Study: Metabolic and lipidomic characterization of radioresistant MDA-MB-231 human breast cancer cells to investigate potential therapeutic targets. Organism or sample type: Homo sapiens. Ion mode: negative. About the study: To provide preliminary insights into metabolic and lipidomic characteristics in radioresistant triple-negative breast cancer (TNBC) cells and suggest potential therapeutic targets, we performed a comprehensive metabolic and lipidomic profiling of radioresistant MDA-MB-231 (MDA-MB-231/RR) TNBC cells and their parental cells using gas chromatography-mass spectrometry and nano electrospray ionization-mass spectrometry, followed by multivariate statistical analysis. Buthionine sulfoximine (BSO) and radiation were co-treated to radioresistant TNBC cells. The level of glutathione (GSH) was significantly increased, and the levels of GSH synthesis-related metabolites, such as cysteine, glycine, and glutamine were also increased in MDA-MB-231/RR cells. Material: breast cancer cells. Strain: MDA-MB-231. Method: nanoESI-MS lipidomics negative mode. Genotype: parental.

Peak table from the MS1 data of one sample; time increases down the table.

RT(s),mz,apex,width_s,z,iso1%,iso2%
34,581.9,3.5e3,1,-,-,-
34,837.0,2.6e3,1,-,-,-
34,637.3,2.4e3,5,-,-,-
34,589.2,4.3e3,5,-,-,-
34,790.7,4.1e3,1,1,57,-
34,557.9,3.8e3,9,-,-,-
34,630.6,3.2e3,6,-,-,-
34,732.0,2.7e3,5,-,-,-
34,773.5,2.6e3,6,-,-,-
34,583.5,6.0e3,6,-,-,-
34,1014.4,2.8e3,4,-,-,-
34,812.7,2.7e3,11,1,72,-
34,846.5,2.5e3,2,1,49,-
35,819.5,3.7e3,4,1,65,-
35,721.6,2.4e3,8,-,-,-
35,785.3,6.5e3,1,-,-,-
35,609.9,6.1e3,8,-,-,-
35,761.6,4.6e3,1,1,69,-
35,567.5,3.9e3,1,-,-,-
35,844.5,3.7e3,4,-,-,-
35,1039.4,3.4e3,11,-,-,-
35,1068.7,3.2e3,6,-,-,-
35,552.1,3.1e3,3,-,-,-
35,614.5,2.9e3,5,-,-,-
35,609.3,5.7e3,2,-,-,-
35,551.2,3.7e3,6,-,-,-
35,590.9,3.6e3,4,-,-,-
35,757.7,3.5e3,2,-,-,-
35,549.0,3.4e3,11,-,-,-
35,632.3,3.0e3,2,-,-,-
35,804.5,3.0e3,3,-,-,-
35,745.6,2.6e3,5,1,68,-
35,863.6,6.2e3,5,-,-,-
35,718.6,5.2e3,3,-,-,-
35,888.5,5.2e3,2,-,-,-
35,792.6,3.2e3,2,-,-,-
35,577.2,3.1e3,8,-,-,-
35,550.4,3.0e3,2,-,-,-
35,1041.5,2.8e3,6,1,74,-
35,635.1,2.8e3,5,-,-,-
35,865.7,2.4e3,6,-,-,-
35,612.3,5.0e3,16,-,-,-
35,819.5,4.0e3,6,-,-,-
35,806.8,3.9e3,8,-,-,-
35,613.1,3.7e3,1,-,-,-
35,632.1,3.0e3,13,-,-,-
35,1065.0,2.9e3,7,-,-,-
35,821.5,2.9e3,5,-,-,-
35,1061.8,2.5e3,3,-,-,-
35,511.2,5.4e3,2,-,-,-
35,600.2,2.8e3,5,-,-,-
35,833.1,2.7e3,6,-,-,-
35,911.6,2.7e3,9,-,-,-
35,1013.4,2.6e3,9,-,-,-
35,557.0,5.4e3,12,-,-,-
35,576.2,3.1e3,1,-,-,-
35,889.0,2.9e3,1,-,-,-
35,783.7,4.0e3,3,-,-,-
35,508.5,3.5e3,2,-,-,-
35,777.5,3.2e3,9,-,-,-
35,508.2,2.9e3,5,-,-,-
35,746.6,2.7e3,6,-,-,-
36,613.2,4.6e3,13,-,-,-
36,1040.6,3.9e3,8,-,-,-
36,722.5,3.1e3,4,-,-,-
36,1064.2,2.6e3,3,-,-,-
36,621.2,2.6e3,3,-,-,-
36,832.9,3.2e3,8,-,-,-
36,579.0,3.1e3,15,-,-,-
36,646.9,2.7e3,9,-,-,-
36,587.7,5.9e3,4,-,-,-
36,606.9,5.2e3,4,-,-,-
36,863.9,4.8e3,2,1,80,-
36,632.9,3.4e3,5,-,-,-
36,744.6,2.5e3,8,-,-,-
36,613.4,4.4e3,3,-,-,-
36,859.6,2.6e3,5,-,-,-
36,506.9,2.5e3,7,-,-,-
36,641.8,2.5e3,7,-,-,-
36,759.6,6.5e3,9,-,-,-
36,608.4,6.4e3,9,-,-,-
36,617.1,4.4e3,13,-,-,-
36,774.5,3.8e3,5,-,-,-
36,812.5,3.5e3,2,-,-,-
36,634.7,3.2e3,14,-,-,-
36,1014.6,3.1e3,4,-,-,-
36,1064.4,2.9e3,5,-,-,-
36,532.8,2.9e3,1,-,-,-
36,732.2,2.7e3,4,-,-,-
36,507.2,2.7e3,12,-,-,-
36,1069.5,2.6e3,7,-,-,-
36,596.2,5.7e3,5,-,-,-
36,836.6,5.0e3,12,-,-,-
36,809.0,4.6e3,8,-,-,-
36,556.7,4.5e3,5,-,-,-
36,758.4,4.2e3,1,-,-,-
36,762.0,4.1e3,7,1,43,-
36,757.6,3.4e3,3,-,-,-
36,1012.6,2.5e3,8,-,-,-
36,846.5,2.5e3,3,-,-,-
36,844.5,2.5e3,3,-,-,-
36,582.1,4.9e3,7,-,-,-
36,600.2,3.4e3,1,-,-,-
36,1068.8,3.2e3,4,1,75,-
36,552.5,3.0e3,3,-,-,-
37,610.5,6.5e3,1,-,-,-
37,1066.3,3.6e3,4,-,-,-
37,549.9,3.2e3,3,-,-,-
37,642.1,3.0e3,13,-,-,-
37,750.7,3.0e3,2,-,-,-
37,512.1,2.6e3,5,-,-,-
37,538.1,6.2e3,15,-,-,-
37,883.5,3.3e3,13,-,-,-
37,593.0,3.1e3,8,-,-,-
37,789.4,6.6e3,5,1,69,-
37,596.2,4.9e3,1,-,-,-
37,718.6,4.1e3,3,-,-,-
37,551.2,3.3e3,2,-,-,-
37,632.1,3.0e3,6,-,-,-
37,773.6,2.6e3,7,-,-,-
37,622.0,2.5e3,5,-,-,-
37,748.6,5.3e3,5,1,48,-
37,616.8,3.2e3,2,-,-,-
37,836.2,3.1e3,3,-,-,-
37,721.6,2.9e3,3,-,-,-
37,633.5,2.8e3,2,-,-,-
37,857.5,2.7e3,2,-,-,-
37,523.1,2.4e3,6,-,-,-
37,558.3,5.9e3,7,-,-,-
37,758.2,5.8e3,7,-,-,-
37,592.1,4.6e3,7,-,-,-
37,588.3,4.1e3,2,-,-,-
37,719.6,3.5e3,5,-,-,-
37,837.5,3.2e3,7,-,-,-
37,835.0,2.7e3,8,-,-,-
37,576.9,2.7e3,10,-,-,-
37,764.5,2.4e3,7,-,-,-
37,1042.5,2.4e3,7,-,-,-
37,784.1,4.1e3,8,-,-,-
37,884.6,2.9e3,6,-,-,-
37,1037.9,2.5e3,3,-,-,-
37,592.6,2.5e3,3,-,-,-
37,508.0,2.4e3,3,-,-,-
37,641.0,2.4e3,14,-,-,-
37,612.2,5.3e3,18,-,-,-
37,607.2,4.7e3,3,-,-,-
37,588.9,4.2e3,3,-,-,-
37,804.4,3.2e3,7,-,-,-
37,862.6,2.9e3,2,-,-,-
37,749.6,2.8e3,6,-,-,-
38,818.5,4.6e3,2,-,-,-
38,887.3,4.4e3,1,-,-,-
38,558.1,4.3e3,5,-,-,-
38,533.9,3.8e3,16,-,-,-
38,591.1,3.7e3,6,-,-,-
38,889.5,3.2e3,6,-,-,-
38,1067.5,3.2e3,2,-,-,-
38,812.4,2.9e3,4,-,-,-
38,871.6,2.9e3,10,-,-,-
38,778.6,2.7e3,8,-,-,-
38,587.9,6.5e3,13,-,-,-
38,818.4,5.7e3,7,1,70,-
38,597.2,4.4e3,9,1,60,-
38,569.1,4.0e3,7,-,-,-
38,533.1,3.9e3,7,-,-,-
38,834.3,3.9e3,3,-,-,-
38,818.1,3.4e3,2,-,-,-
38,722.6,2.9e3,4,-,-,-
38,835.7,5.6e3,1,-,-,-
38,582.3,5.6e3,9,-,-,-
38,567.9,4.6e3,1,-,-,-
38,790.4,4.5e3,5,1,76,-
38,831.5,3.4e3,9,-,-,-
38,618.4,2.6e3,3,-,-,-
38,790.3,6.0e3,6,1,57,-
38,538.6,5.9e3,4,-,-,-
38,569.2,3.3e3,5,-,-,-
38,556.4,3.2e3,2,-,-,-
38,550.6,3.0e3,2,-,-,-
38,913.7,2.7e3,2,-,-,-
38,758.4,4.8e3,1,-,-,-
38,588.6,3.9e3,2,-,-,-
38,552.2,3.9e3,6,1,53,-
38,614.2,3.8e3,10,-,-,-
38,580.0,3.6e3,5,-,-,-
38,832.5,3.5e3,6,-,-,-
38,616.9,3.1e3,3,-,-,-
38,589.5,2.8e3,1,-,-,-
38,567.1,6.0e3,10,-,-,-
38,596.2,5.5e3,5,-,-,-
38,590.4,4.5e3,4,-,-,-
38,861.8,4.1e3,2,-,-,-
38,805.7,3.5e3,13,-,-,-
38,576.1,3.3e3,3,-,-,-
38,776.6,3.3e3,4,1,59,-
38,551.8,3.1e3,2,-,-,-
38,634.7,3.1e3,20,-,-,-
38,857.6,2.5e3,4,1,57,-
38,599.3,2.4e3,14,-,-,-
38,577.9,5.0e3,5,1,53,-
38,784.1,4.9e3,7,-,-,-
38,775.5,3.4e3,1,-,-,-
38,599.1,3.0e3,6,-,-,-
38,568.2,5.9e3,5,-,-,-
38,612.0,5.0e3,5,-,-,-
38,606.8,4.9e3,8,-,-,-
38,810.4,4.0e3,10,1,58,-
38,818.8,3.0e3,1,-,-,-
38,746.7,2.8e3,3,-,-,-
38,804.7,2.7e3,6,-,-,-
38,648.5,2.5e3,5,-,-,-
38,866.5,2.4e3,3,-,-,-
39,610.2,6.0e3,2,-,-,-
39,861.6,4.7e3,7,1,66,-
39,631.0,3.2e3,1,-,-,-
39,640.3,2.8e3,2,-,-,-
39,512.0,2.8e3,7,-,-,-
39,630.3,2.8e3,5,-,-,-
39,616.0,6.3e3,5,-,-,-
39,718.7,4.9e3,3,-,-,-
39,590.1,4.5e3,6,-,-,-
39,595.7,3.1e3,1,-,-,-
39,816.5,2.9e3,6,-,-,-
39,863.6,6.6e3,6,-,-,-
39,566.8,3.7e3,2,-,-,-
39,1062.7,2.9e3,9,-,-,-
39,578.1,5.7e3,10,-,-,-
39,511.3,5.3e3,5,-,-,-
39,888.7,4.6e3,4,-,-,-
39,599.9,3.2e3,4,-,-,-
39,508.2,3.0e3,5,-,-,-
39,576.5,2.8e3,2,-,-,-
39,836.5,4.9e3,10,-,-,-
39,775.6,4.1e3,7,-,-,-
39,1042.5,3.1e3,7,-,-,-
39,846.4,2.4e3,4,-,-,-
39,561.6,5.8e3,2,-,-,-
39,512.2,3.3e3,8,-,-,-
39,774.5,3.3e3,10,-,-,-
39,819.4,3.1e3,4,-,-,-
39,550.9,2.8e3,2,-,-,-
39,589.1,5.7e3,7,-,-,-
39,587.8,5.2e3,2,-,-,-
39,600.1,3.5e3,10,-,-,-
39,614.3,3.5e3,10,-,-,-
39,576.0,3.3e3,5,-,-,-
39,862.5,2.5e3,4,-,-,-
39,766.6,2.5e3,7,-,-,-
40,615.2,3.1e3,8,-,-,-
40,511.0,5.6e3,7,-,-,-
40,789.8,5.2e3,4,-,-,-
40,864.8,3.4e3,1,1,50,-
40,1063.5,2.8e3,7,-,-,-
40,632.8,3.3e3,14,-,-,-
40,792.5,3.1e3,9,-,-,-
40,773.5,2.7e3,8,-,-,-
40,556.3,2.6e3,3,-,-,-
40,612.1,5.7e3,11,-,-,-
40,837.7,3.1e3,3,-,-,-
40,613.5,2.9e3,1,-,-,-
40,617.8,2.8e3,3,-,-,-
40,859.5,2.8e3,9,1,62,-
40,1063.0,2.7e3,23,-,-,-
40,820.4,2.5e3,3,1,57,-
40,732.3,2.5e3,7,-,-,-
40,642.3,2.5e3,5,-,-,-
40,784.9,5.1e3,6,-,-,-
40,783.7,3.8e3,3,-,-,-
40,552.1,3.7e3,8,-,-,-
40,549.2,2.9e3,4,-,-,-
40,1065.1,2.8e3,4,-,-,-
40,1013.7,2.6e3,4,-,-,-
40,618.4,2.5e3,1,-,-,-
40,718.6,5.1e3,4,-,-,-
40,835.9,4.2e3,2,-,-,-
40,589.4,4.1e3,2,-,-,-
40,580.1,3.8e3,2,-,-,-
40,580.3,3.7e3,9,-,-,-
40,911.7,2.5e3,2,-,-,-
40,568.2,5.8e3,2,-,-,-
40,818.4,4.6e3,3,1,49,-
40,592.2,4.5e3,2,-,-,-
40,630.9,4.1e3,14,-,-,-
40,613.4,3.8e3,6,-,-,-
40,550.2,3.8e3,7,-,-,-
40,1066.8,3.7e3,3,-,-,-
40,834.7,3.5e3,4,-,-,-
40,1014.7,2.8e3,1,1,55,-
40,883.7,2.6e3,4,1,60,-
40,721.7,2.4e3,1,-,-,-
40,619.0,2.9e3,2,-,-,-
40,659.0,2.4e3,5,-,-,-
41,761.4,6.1e3,3,1,52,28
41,510.7,4.4e3,2,-,-,-
41,719.6,3.6e3,4,-,-,-
41,632.9,3.4e3,2,-,-,-
41,776.6,3.4e3,6,-,-,-
41,834.1,2.9e3,4,-,-,-
41,804.5,2.4e3,1,-,-,-
41,807.9,6.6e3,18,-,-,-
41,615.8,4.7e3,2,-,-,-
41,1057.7,2.9e3,2,-,-,-
41,622.2,2.5e3,9,-,-,-
41,631.6,2.5e3,11,-,-,-
41,1014.1,2.4e3,3,-,-,-
41,761.3,6.6e3,12,-,-,-
41,861.6,5.1e3,4,1,40,-
41,746.6,3.3e3,3,-,-,-
41,1038.6,3.0e3,12,-,-,-
41,775.8,2.9e3,2,-,-,-
41,1038.0,2.7e3,13,-,-,-
41,862.7,2.7e3,6,-,-,-
41,778.3,2.4e3,1,-,-,-
41,598.4,2.4e3,2,-,-,-
41,606.1,3.8e3,2,-,-,-
41,805.5,3.8e3,3,-,-,-
41,1065.3,3.4e3,9,-,-,-
41,1038.9,2.9e3,4,-,-,-
41,777.7,2.7e3,4,-,-,-
41,1061.4,2.6e3,4,-,-,-
41,865.5,2.5e3,5,-,-,-
41,747.7,5.3e3,1,-,-,-
41,597.6,2.6e3,3,-,-,-
41,1064.0,2.5e3,6,-,-,-
41,811.5,2.4e3,8,-,-,-
41,721.6,2.4e3,6,-,-,-
41,588.1,5.4e3,3,-,-,-
41,597.4,3.5e3,2,-,-,-
41,747.3,3.4e3,1,-,-,-
41,1088.5,2.8e3,8,-,-,-
41,634.9,2.8e3,6,-,-,-
41,776.7,2.7e3,2,-,-,-
41,550.5,2.4e3,2,-,-,-
41,1067.6,2.9e3,4,-,-,-
41,551.8,2.5e3,2,-,-,-
41,538.1,6.3e3,16,-,-,-
41,567.1,5.5e3,7,-,-,-
41,748.6,5.3e3,4,-,-,-
41,612.7,5.0e3,8,-,-,-
41,592.1,4.9e3,6,-,-,-
41,762.0,4.1e3,5,-,-,-
41,864.7,4.1e3,3,-,-,-
41,861.4,3.1e3,2,-,-,-
41,620.8,2.4e3,3,-,-,-
42,616.4,4.1e3,2,-,-,-
42,534.1,3.9e3,5,-,-,-
42,1039.4,3.2e3,9,-,-,-
42,617.2,3.0e3,9,-,-,-
42,640.2,2.7e3,3,-,-,-
42,830.6,2.6e3,4,-,-,-
42,1036.4,2.5e3,8,-,-,-
42,1069.0,2.4e3,3,1,107,-
42,559.9,6.1e3,9,-,-,-
42,718.6,5.5e3,7,1,58,-
42,577.7,3.5e3,1,-,-,-
42,838.6,3.1e3,9,-,-,-
42,832.8,3.0e3,10,-,-,-
42,568.1,5.4e3,10,-,-,-
42,1040.6,3.9e3,9,1,77,-
42,1065.8,3.4e3,12,-,-,-
42,591.4,3.3e3,8,-,-,-
42,613.7,3.2e3,3,-,-,-
42,640.3,3.0e3,3,-,-,-
42,635.1,2.9e3,2,-,-,-
42,593.5,4.2e3,3,-,-,-
42,775.3,2.7e3,3,-,-,-
42,508.4,2.6e3,4,-,-,-
42,807.0,4.3e3,4,-,-,-
42,833.6,3.9e3,11,-,-,-
42,633.0,3.6e3,6,-,-,-
42,613.3,3.4e3,2,-,-,-
42,634.4,2.8e3,8,-,-,-
42,534.4,6.0e3,5,-,-,-
42,818.4,5.3e3,7,-,-,-
42,790.5,4.5e3,7,1,64,-
42,510.2,3.9e3,6,-,-,-
42,1066.7,3.4e3,1,-,-,-
42,576.1,3.2e3,6,-,-,-
42,792.2,2.4e3,3,1,81,-
42,808.2,6.3e3,17,-,-,-
42,886.7,5.9e3,3,-,-,-
42,592.4,4.1e3,2,-,-,-
42,749.6,3.1e3,5,-,-,-
42,1038.3,2.5e3,4,-,-,-
42,1014.8,2.4e3,3,1,80,-
42,758.3,6.1e3,5,-,-,-
42,578.2,4.6e3,6,-,-,-
42,631.0,4.1e3,4,-,-,-
42,834.5,4.1e3,9,-,-,-
42,811.0,2.8e3,4,-,-,-
42,579.5,2.7e3,3,-,-,-
42,624.0,2.6e3,13,-,-,-
42,597.8,2.4e3,4,-,-,-
42,1036.8,2.4e3,3,-,-,-
43,593.7,5.7e3,1,-,-,-
43,588.9,5.1e3,4,-,-,-
43,864.6,3.6e3,6,-,-,-
43,551.1,3.2e3,1,-,-,-
43,632.4,3.0e3,2,1,60,-
43,569.1,2.8e3,8,-,-,-
